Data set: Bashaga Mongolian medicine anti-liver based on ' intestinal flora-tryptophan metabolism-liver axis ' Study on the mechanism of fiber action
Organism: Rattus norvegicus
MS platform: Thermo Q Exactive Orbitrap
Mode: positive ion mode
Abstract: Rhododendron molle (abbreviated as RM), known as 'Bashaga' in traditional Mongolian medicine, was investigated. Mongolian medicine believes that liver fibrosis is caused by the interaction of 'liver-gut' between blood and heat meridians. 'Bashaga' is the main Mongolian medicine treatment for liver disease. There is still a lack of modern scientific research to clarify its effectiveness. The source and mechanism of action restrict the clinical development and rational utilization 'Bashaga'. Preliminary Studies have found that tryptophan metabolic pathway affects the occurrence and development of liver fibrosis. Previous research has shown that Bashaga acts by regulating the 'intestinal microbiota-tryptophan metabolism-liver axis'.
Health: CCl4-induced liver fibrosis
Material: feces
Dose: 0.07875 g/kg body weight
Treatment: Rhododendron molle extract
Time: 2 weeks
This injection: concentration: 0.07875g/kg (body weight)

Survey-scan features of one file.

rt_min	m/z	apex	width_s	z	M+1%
8.10	117.9599	1.7e5	46	-	-
8.14	313.2736	1.9e6	9	1	21
8.14	353.2676	1.6e6	20	1	21
8.14	460.2797	1.3e6	9	-	-
8.14	295.2631	8.7e5	9	-	-
8.14	659.3533	7.3e5	15	1	44
8.14	321.2423	4.5e5	15	-	-
8.14	331.2844	3.1e5	11	-	-
8.14	543.2915	2.9e5	20	-	-
8.14	449.3264	1.9e5	22	-	-
8.14	948.5366	1.9e5	11	-	-
8.14	333.2406	1.6e5	13	-	-
8.17	355.2631	1.9e6	15	1	28
8.17	554.4207	1.7e6	13	1	32
8.17	326.2875	1.6e6	15	1	25
8.17	144.0656	1.4e6	13	-	-
8.17	411.3258	1.3e6	13	1	34
8.17	501.3034	8.7e5	11	-	-
8.17	389.2484	5.3e5	104	2	50
8.17	327.2683	5.2e5	13	-	-
8.17	573.3175	2.5e5	20	-	-
8.17	121.0235	2.1e5	22	-	-
8.17	266.9381	1.9e5	26	-	-
8.21	423.3256	1.3e6	30	-	-
8.21	225.2213	1.2e6	9	-	-
8.21	393.2613	1.1e6	22	1	23
8.21	253.2163	8.7e5	11	-	-
8.21	337.2736	8.7e5	13	-	-
8.21	217.1952	5.7e5	13	-	-
8.21	441.3726	4.8e5	17	-	-
8.21	112.5200	3.9e5	37	-	-
8.21	323.2579	2.7e5	22	-	-
8.21	414.3448	2.3e5	43	-	-
8.21	435.3469	2.0e5	9	-	-
8.25	405.3000	1.1e6	15	-	-
8.25	237.2213	1.1e6	9	-	-
8.25	702.4629	9.4e5	13	1	39
8.25	255.2319	8.5e5	11	-	-
8.25	235.2056	6.7e5	9	-	-
8.25	219.2108	6.2e5	11	-	-
8.25	313.2531	5.0e5	9	-	-
8.25	473.3084	3.3e5	15	-	-
8.25	280.6547	3.1e5	9	-	-
8.25	475.3415	3.1e5	20	-	-
8.25	587.4302	2.0e5	17	-	-
8.25	487.3761	1.9e5	9	-	-
8.25	787.4504	1.7e5	15	-	-
8.28	177.1639	2.2e6	11	1	16
8.28	312.3624	2.1e6	17	1	23
8.28	193.1588	1.9e6	11	1	16
8.28	175.1483	1.9e6	11	-	-
8.28	189.1639	1.7e6	11	-	-
8.28	359.2945	1.6e6	6	-	-
8.28	716.4419	1.5e6	13	1	38
8.28	544.3372	1.4e6	11	1	42
8.28	203.1796	1.2e6	11	-	-
8.28	187.1482	1.1e6	11	-	-
8.28	219.1744	1.1e6	11	-	-
8.28	161.1326	1.1e6	13	-	-
8.28	207.1744	1.1e6	11	-	-
8.28	233.1901	1.1e6	9	-	-
8.28	415.3035	1.1e6	9	-	-
8.28	391.3359	1.0e6	9	-	-
8.28	201.1638	1.0e6	9	-	-
8.28	221.1901	9.7e5	9	-	-
8.28	133.1013	9.6e5	11	-	-
8.28	147.1169	9.3e5	11	-	-
8.28	149.1326	9.2e5	24	-	-
8.28	109.1016	8.0e5	13	-	-
8.28	163.1482	7.9e5	26	-	-
8.28	215.1794	7.7e5	9	-	-
8.28	204.1383	7.3e5	6	-	-
8.28	305.2474	7.2e5	20	-	-
8.28	245.1901	6.9e5	9	-	-
8.28	515.3712	6.9e5	24	1	36
8.28	515.3344	6.5e5	9	1	28
8.28	679.4756	6.2e5	13	1	29
8.28	159.1169	6.2e5	11	-	-
8.28	119.0859	6.2e5	11	-	-
8.28	229.1950	5.8e5	11	-	-
8.28	145.1013	5.3e5	11	-	-
8.28	259.2056	5.1e5	11	-	-
8.28	247.2056	4.8e5	15	-	-
8.28	464.2896	4.6e5	13	-	-
8.28	181.1588	4.4e5	26	-	-
8.28	217.1588	3.3e5	13	-	-
8.28	165.1639	3.0e5	28	-	-
8.28	137.0962	2.5e5	26	-	-
8.28	677.4591	2.3e5	26	-	-
8.28	514.3587	2.1e5	28	-	-
8.28	207.1380	2.1e5	30	-	-
8.28	407.2944	2.0e5	9	-	-
8.28	241.1951	2.0e5	30	-	-
8.28	470.2749	1.8e5	98	-	-
8.28	489.3194	1.7e5	17	-	-
8.28	398.3134	1.7e5	11	-	-
8.32	221.1537	1.7e6	9	-	-
8.32	466.3683	1.6e6	7	-	-
8.32	231.1744	1.5e6	9	-	-
8.32	337.2372	1.4e6	9	-	-
